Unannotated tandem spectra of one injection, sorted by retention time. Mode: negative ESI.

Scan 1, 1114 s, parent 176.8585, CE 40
strong (>30%): 176.8580
medium (5-30%): 92.9943 159.8840
weak (<5%): 62.0345 88.0035 113.0005 115.9196 116.9947 123.9736 128.9944 134.1345 137.0018 141.8672 156.9905 160.8915

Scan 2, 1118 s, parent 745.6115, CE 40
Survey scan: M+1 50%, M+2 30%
strong (>30%): 61.9868 699.6067
medium (5-30%): 290.8797 387.3106 454.0155 535.2130 739.5785

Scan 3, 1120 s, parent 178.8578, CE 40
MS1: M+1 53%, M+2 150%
strong (>30%): 178.8577
medium (5-30%): 161.8846 162.8925
weak (<5%): 92.9943 116.9192 130.9914 131.0103 138.9987 143.8638 151.0758 158.9867 159.0055

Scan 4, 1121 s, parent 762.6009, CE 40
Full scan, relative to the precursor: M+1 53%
strong (>30%): 61.9868

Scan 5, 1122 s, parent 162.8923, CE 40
strong (>30%): 162.8926
medium (5-30%): 92.9943 116.9196 142.9916 145.8898
weak (<5%): 61.9868 68.9943 79.9559 91.0174 94.9925 114.9989 118.9914

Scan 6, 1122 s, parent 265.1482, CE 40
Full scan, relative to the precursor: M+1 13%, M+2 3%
strong (>30%): 96.9587 265.1479
weak (<5%): 69.9562 79.9559 128.9944 178.9921 216.9908 224.9980 244.9845

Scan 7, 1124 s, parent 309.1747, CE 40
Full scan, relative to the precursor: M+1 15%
strong (>30%): 96.9586 309.1771
medium (5-30%): 79.9557 204.9894
weak (<5%): 98.9544 122.9744 126.0420 213.0607 221.0028 223.0429 224.9958 240.9896 248.9972 268.9845 288.9890

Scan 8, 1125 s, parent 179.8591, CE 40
strong (>30%): 179.8584
weak (<5%): 135.0549 136.0385 136.0753 144.8704

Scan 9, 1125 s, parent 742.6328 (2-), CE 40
strong (>30%): 109.9728 119.9064 124.2666 222.5271 224.5593 519.2660 738.3563 1206.4078

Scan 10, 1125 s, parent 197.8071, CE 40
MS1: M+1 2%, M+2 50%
strong (>30%): 160.8412 162.8382 197.8074
medium (5-30%): 61.9869

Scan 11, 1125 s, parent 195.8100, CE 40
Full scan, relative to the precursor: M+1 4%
strong (>30%): 160.8411 195.8104
medium (5-30%): 61.9868
weak (<5%): 158.8456 163.8890

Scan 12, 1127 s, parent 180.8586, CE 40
strong (>30%): 180.8583
medium (5-30%): 79.9559
weak (<5%): 68.9942 92.9929 94.9924 116.9939 130.9917 132.9898 136.9823 140.9949 160.9848 161.0011 163.8865 164.8945

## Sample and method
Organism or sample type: Mus musculus
Acquired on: Thermo Q Exactive Plus Orbitrap
This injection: time: 8 weeks post-surgery; genotype: Fgf21 floxed control (wild type); treatment: transverse aortic constriction; material: heart; method: negative ion mode, reversed phase C18; surgery: TAC
Dataset: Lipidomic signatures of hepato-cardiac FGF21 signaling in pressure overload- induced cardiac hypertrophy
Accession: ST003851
